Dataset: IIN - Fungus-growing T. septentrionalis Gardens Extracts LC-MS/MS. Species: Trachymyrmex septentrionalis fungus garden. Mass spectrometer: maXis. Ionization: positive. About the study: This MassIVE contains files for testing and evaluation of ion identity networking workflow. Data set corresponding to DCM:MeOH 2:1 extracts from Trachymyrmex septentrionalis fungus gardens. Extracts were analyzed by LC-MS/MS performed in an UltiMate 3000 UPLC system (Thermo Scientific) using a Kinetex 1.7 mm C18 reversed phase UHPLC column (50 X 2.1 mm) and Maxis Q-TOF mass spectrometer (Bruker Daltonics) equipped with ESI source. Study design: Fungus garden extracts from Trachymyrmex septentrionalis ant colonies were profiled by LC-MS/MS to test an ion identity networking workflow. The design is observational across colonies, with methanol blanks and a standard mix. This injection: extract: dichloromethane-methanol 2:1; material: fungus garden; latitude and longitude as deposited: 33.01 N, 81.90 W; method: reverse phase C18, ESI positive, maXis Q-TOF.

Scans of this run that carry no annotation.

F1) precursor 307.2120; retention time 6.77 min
(105.068 0.12) (118.998 0.08) (121.013 0.89) (122.014 0.19) (123.008 0.10) (137.008 0.44) (138.012 0.08) (153.005 0.44) (155.020 0.10) (156.021 0.09) (157.001 0.07) (158.109 0.10) (167.994 0.17) (171.014 1.00) (173.082 0.08) (200.151 0.07) (221.103 0.17) (240.115 0.13) (279.172 0.12) (304.297 0.10) (305.270 0.11) (305.304 0.40)

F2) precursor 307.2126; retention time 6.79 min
(105.071 0.11) (106.073 0.08) (110.103 0.06) (119.000 0.08) (121.015 0.70) (133.100 0.09) (137.010 0.60) (138.009 0.10) (139.007 0.09) (139.028 0.10) (143.085 0.07) (145.102 0.08) (153.003 0.47) (155.018 0.28) (171.013 1.00) (171.044 0.12) (172.014 0.18) (175.148 0.08) (206.114 0.07) (223.114 0.12) (305.260 0.10) (305.304 0.19)

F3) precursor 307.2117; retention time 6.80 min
(105.074 0.10) (106.072 0.10) (107.076 0.10) (109.099 0.15) (118.998 0.15) (121.015 0.61) (122.013 0.11) (137.008 0.56) (138.011 0.10) (139.006 0.09) (153.001 0.40) (154.003 0.13) (155.020 0.32) (157.016 0.15) (167.993 0.14) (171.012 1.00) (173.018 0.14) (205.109 0.27) (223.111 0.17) (304.301 0.23) (305.249 0.15) (305.302 0.63)

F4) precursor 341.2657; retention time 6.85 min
(107.086 0.03) (123.116 0.03) (129.063 0.03) (155.119 0.03) (162.140 0.03) (167.995 0.23) (191.143 0.82) (191.175 0.03) (192.152 0.07) (249.259 0.03) (267.262 0.03) (325.213 0.10) (341.265 1.00)

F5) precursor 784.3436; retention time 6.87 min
(115.078 0.05) (155.070 1.00) (156.075 0.11) (173.086 0.13) (241.107 0.37) (242.109 0.06) (259.120 0.18) (279.168 0.04) (327.143 0.26) (328.147 0.04) (345.152 0.06) (355.292 0.06) (363.297 0.04) (409.231 0.04) (413.182 0.04) (431.183 0.09) (449.200 0.05) (462.204 0.05) (462.277 0.06) (499.211 0.04) (517.218 0.07) (585.243 0.05)

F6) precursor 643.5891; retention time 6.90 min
(119.000 0.04) (121.013 0.43) (122.012 0.21) (131.071 0.04) (137.010 0.58) (138.016 0.05) (139.001 0.07) (139.024 0.06) (153.004 0.39) (155.018 0.19) (171.014 1.00) (173.011 0.13) (373.296 0.18) (374.291 0.05) (375.292 0.05) (376.245 0.06) (391.305 0.68) (392.301 0.13) (393.296 0.10) (407.301 0.04) (641.561 0.04) (643.582 0.21)

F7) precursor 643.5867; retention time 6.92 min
(119.001 0.08) (121.013 0.81) (137.008 1.00) (138.005 0.09) (153.004 0.79) (154.006 0.08) (155.019 0.37) (171.014 0.91) (172.016 0.11) (173.009 0.09) (283.263 0.12) (373.291 0.17) (374.300 0.06) (376.248 0.08) (389.289 0.07) (391.304 0.75) (392.308 0.23) (393.306 0.09) (583.265 0.06) (625.577 0.07) (626.587 0.08) (643.585 0.22)

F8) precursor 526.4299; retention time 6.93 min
(98.066 0.15) (107.091 0.18) (114.062 0.14) (133.086 1.00) (151.101 0.30) (152.070 0.15) (177.095 0.30) (177.142 0.14) (183.206 0.18) (191.148 0.14) (204.146 0.19) (208.087 0.16) (209.112 0.15) (225.065 0.15) (236.103 0.17) (237.110 0.20) (245.067 0.14) (252.162 0.16) (327.199 0.21) (335.203 0.15) (402.291 0.18) (509.346 0.18)

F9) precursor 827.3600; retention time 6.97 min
(111.096 0.05) (133.087 0.05) (155.071 1.00) (156.073 0.06) (173.080 0.10) (191.097 0.05) (241.109 0.31) (242.121 0.06) (259.117 0.11) (327.139 0.13) (327.162 0.12) (345.159 0.08) (346.152 0.05) (387.281 0.08) (391.301 0.07) (413.184 0.05) (431.202 0.07) (459.312 0.04) (462.288 0.05) (643.584 0.07) (644.576 0.04) (824.445 0.06)

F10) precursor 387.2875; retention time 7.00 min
(105.033 0.08) (120.082 0.07) (137.006 0.12) (163.154 0.09) (171.013 0.15) (175.018 0.08) (183.114 0.09) (212.174 0.10) (215.104 0.10) (226.045 0.08) (235.133 0.11) (246.197 0.10) (247.171 0.09) (247.193 0.08) (265.191 0.07) (287.109 0.09) (288.157 0.11) (335.092 0.10) (369.278 0.19) (370.089 0.11) (385.278 0.09) (387.284 1.00)

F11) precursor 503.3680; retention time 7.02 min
(107.086 0.16) (115.075 0.27) (117.091 1.00) (118.097 0.12) (121.014 0.13) (121.035 0.17) (173.011 0.12) (175.138 0.37) (210.118 0.21) (233.154 0.12) (309.227 0.17) (311.313 0.14) (330.738 0.13) (375.125 0.19) (375.169 0.21) (445.264 0.12) (459.266 0.18) (468.310 0.12) (484.373 0.14) (485.368 0.12) (500.296 0.13) (501.342 0.89)

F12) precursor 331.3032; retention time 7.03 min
(112.064 0.07) (121.013 1.00) (122.019 0.08) (133.105 0.08) (137.008 0.79) (139.012 0.08) (149.098 0.08) (153.003 0.46) (155.019 0.60) (165.071 0.18) (171.012 0.88) (172.011 0.14) (173.008 0.08) (185.127 0.09) (187.121 0.07) (205.106 0.26) (221.105 0.10) (222.102 0.07) (223.116 0.20) (225.121 0.07) (239.114 0.11) (287.237 0.08)

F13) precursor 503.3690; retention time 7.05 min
(99.081 0.19) (105.072 0.15) (116.078 0.14) (117.091 1.00) (127.070 0.14) (133.099 0.28) (144.101 0.13) (147.077 0.14) (149.101 0.16) (157.122 0.14) (163.110 0.14) (171.097 0.19) (173.125 0.22) (175.132 0.90) (236.152 0.14) (255.212 0.14) (267.192 0.14) (270.246 0.24) (291.215 0.36) (375.164 0.23) (431.230 0.16) (501.363 0.44)

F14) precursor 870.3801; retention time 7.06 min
(155.071 1.00) (156.075 0.05) (173.081 0.19) (241.107 0.43) (242.110 0.06) (259.119 0.16) (277.128 0.03) (327.142 0.21) (328.147 0.06) (345.153 0.19) (346.155 0.04) (363.168 0.03) (413.183 0.09) (431.192 0.14) (432.197 0.04) (499.220 0.09) (507.265 0.13) (508.280 0.06) (517.234 0.05) (603.260 0.06)

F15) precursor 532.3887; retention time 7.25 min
(117.091 0.11) (175.132 0.06) (251.046 0.13) (307.108 0.37) (363.173 1.00) (364.173 0.13) (419.234 0.23) (420.241 0.07) (475.289 0.06)

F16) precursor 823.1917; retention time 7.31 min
(103.076 0.06) (147.106 0.06) (330.190 0.04) (497.279 0.07) (554.010 1.00) (555.013 0.19) (556.008 0.07)

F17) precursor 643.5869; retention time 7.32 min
(121.014 0.65) (122.015 0.04) (137.008 0.37) (138.008 0.08) (153.004 0.51) (155.019 0.22) (157.000 0.03) (171.015 1.00) (172.016 0.08) (173.014 0.07) (256.272 0.03) (373.294 0.15) (374.292 0.04) (391.306 0.58) (392.306 0.16) (393.307 0.04) (407.298 0.05) (625.582 0.09) (643.585 0.11)

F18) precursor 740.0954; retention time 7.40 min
(111.041 0.02) (112.047 0.01) (125.056 0.02) (141.052 0.10) (170.093 0.06) (185.079 0.07) (186.081 0.02) (200.105 0.08) (202.090 0.02) (212.158 0.01) (214.119 0.02) (242.136 0.21) (243.143 0.04) (307.260 0.05) (371.211 0.02) (377.304 0.02) (412.281 0.02) (551.426 0.04) (554.009 0.02) (556.009 0.01) (649.345 0.01) (740.091 1.00)

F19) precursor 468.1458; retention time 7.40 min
(103.055 0.04) (105.070 0.94) (106.073 0.10) (159.116 0.03) (166.988 0.04) (167.993 0.07) (209.100 0.06) (223.109 0.10) (224.117 0.04) (253.195 0.12) (260.020 0.08) (286.037 0.06) (287.141 0.17) (288.147 0.03) (311.290 0.03) (312.049 0.05) (364.081 0.83) (365.082 0.16) (366.082 0.08) (368.351 0.05) (390.096 0.06) (468.141 1.00)

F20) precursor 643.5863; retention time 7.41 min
(121.014 0.68) (122.013 0.15) (123.010 0.06) (137.010 0.66) (138.009 0.10) (139.003 0.11) (153.005 0.77) (154.003 0.17) (155.019 0.38) (171.015 0.89) (172.016 0.12) (173.009 0.09) (373.295 0.22) (374.298 0.14) (375.293 0.07) (389.291 0.11) (391.306 1.00) (392.309 0.27) (393.303 0.10) (625.574 0.18) (626.578 0.18) (643.585 0.49)

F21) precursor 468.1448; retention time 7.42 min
(105.070 1.00) (106.073 0.05) (197.095 0.04) (209.097 0.05) (260.021 0.12) (286.036 0.06) (287.142 0.15) (312.052 0.07) (364.082 0.60) (365.085 0.19) (366.082 0.05) (390.099 0.10) (468.143 0.60)

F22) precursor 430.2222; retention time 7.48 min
(119.001 0.23) (137.010 0.42) (138.010 0.32) (153.006 0.28) (154.004 0.25) (154.983 0.46) (155.020 0.35) (167.994 0.32) (171.014 0.65) (179.006 0.29) (179.116 0.21) (184.076 0.21) (194.994 0.29) (215.141 0.21) (215.202 0.22) (257.227 0.24) (301.136 0.22) (311.241 0.21) (387.269 0.22) (427.300 1.00) (428.306 0.50) (430.221 0.92)

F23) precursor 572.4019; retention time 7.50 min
(102.099 0.21) (117.092 1.00) (120.080 0.38) (123.120 0.24) (175.131 0.72) (176.140 0.42) (233.179 0.28) (237.107 0.25) (313.201 0.31) (319.259 0.37) (331.211 0.41) (354.345 0.21) (371.250 0.23) (389.245 0.47) (390.264 0.26) (447.291 0.44) (448.302 0.51) (505.336 0.41) (551.512 0.47) (563.378 0.34) (568.519 0.29) (569.520 0.99)

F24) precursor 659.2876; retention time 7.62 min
(111.114 0.02) (147.120 0.03) (151.023 0.03) (171.019 0.03) (267.123 0.03) (313.152 0.03) (319.260 0.03) (333.273 0.03) (360.049 0.02) (365.284 0.03) (375.277 0.02) (391.165 0.03) (393.084 0.03) (407.304 0.03) (442.281 0.02) (583.252 0.04) (639.324 0.06) (656.510 0.03) (657.373 0.03) (657.438 0.04) (657.627 0.03) (659.289 1.00)

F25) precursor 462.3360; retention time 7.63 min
(105.071 0.03) (147.119 0.05) (165.095 0.03) (167.992 0.04) (191.144 1.00) (192.145 0.04) (217.162 0.04) (239.143 0.50) (240.147 0.08) (247.208 0.26) (295.208 0.26) (311.204 0.09) (460.381 0.03)

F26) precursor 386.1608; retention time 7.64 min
(107.051 0.14) (119.085 0.05) (121.064 0.09) (123.116 0.07) (133.102 0.16) (135.082 0.69) (136.022 0.16) (136.085 0.12) (149.096 0.12) (163.112 0.06) (166.046 0.05) (166.986 0.30) (167.993 0.51) (168.985 0.07) (169.986 0.05) (173.134 0.05) (187.148 0.06) (260.020 1.00) (261.026 0.22) (283.255 0.05) (301.236 0.07) (386.161 1.00)

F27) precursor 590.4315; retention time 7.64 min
(115.079 0.24) (117.091 1.00) (119.084 0.17) (133.105 0.11) (157.124 0.10) (163.111 0.07) (175.133 0.51) (176.134 0.11) (233.173 0.12) (245.234 0.09) (262.138 0.08) (280.153 0.12) (281.135 0.12) (284.299 0.07) (470.317 0.10) (478.243 0.08) (530.345 0.25) (531.341 0.15) (539.434 0.08) (571.496 0.08) (575.529 0.07) (588.354 0.18)

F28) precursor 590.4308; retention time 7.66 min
(108.084 0.16) (115.062 0.12) (115.077 0.20) (117.092 0.91) (175.133 1.00) (176.136 0.23) (216.140 0.24) (233.172 0.34) (245.226 0.10) (262.137 0.17) (263.232 0.12) (280.154 0.36) (281.148 0.10) (282.217 0.13) (283.220 0.17) (291.215 0.16) (418.227 0.22) (470.322 0.12) (530.345 0.85) (531.362 0.10) (575.517 0.14) (588.353 0.32)

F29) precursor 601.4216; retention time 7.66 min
(107.084 0.22) (109.100 0.23) (117.093 1.00) (175.131 0.55) (186.128 0.36) (187.130 0.25) (233.177 0.70) (305.250 0.28) (313.198 0.53) (331.206 0.48) (389.253 0.42) (409.272 0.22) (413.221 0.56) (429.281 0.25) (430.288 0.21) (447.292 0.25) (501.298 0.23) (505.337 0.27) (582.446 0.30) (585.364 0.38) (598.386 0.59) (599.388 0.35)

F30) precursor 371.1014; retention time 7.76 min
(133.012 0.04) (149.045 0.11) (151.025 0.06) (207.034 0.05) (225.045 0.07) (250.968 0.12) (251.969 0.04) (265.021 0.10) (267.001 0.87) (268.000 0.31) (268.979 0.23) (278.976 0.05) (281.052 0.28) (282.053 0.08) (283.033 0.17) (285.010 1.00) (286.010 0.20) (287.008 0.11) (299.063 0.39) (300.064 0.14) (301.067 0.06) (355.072 0.09)
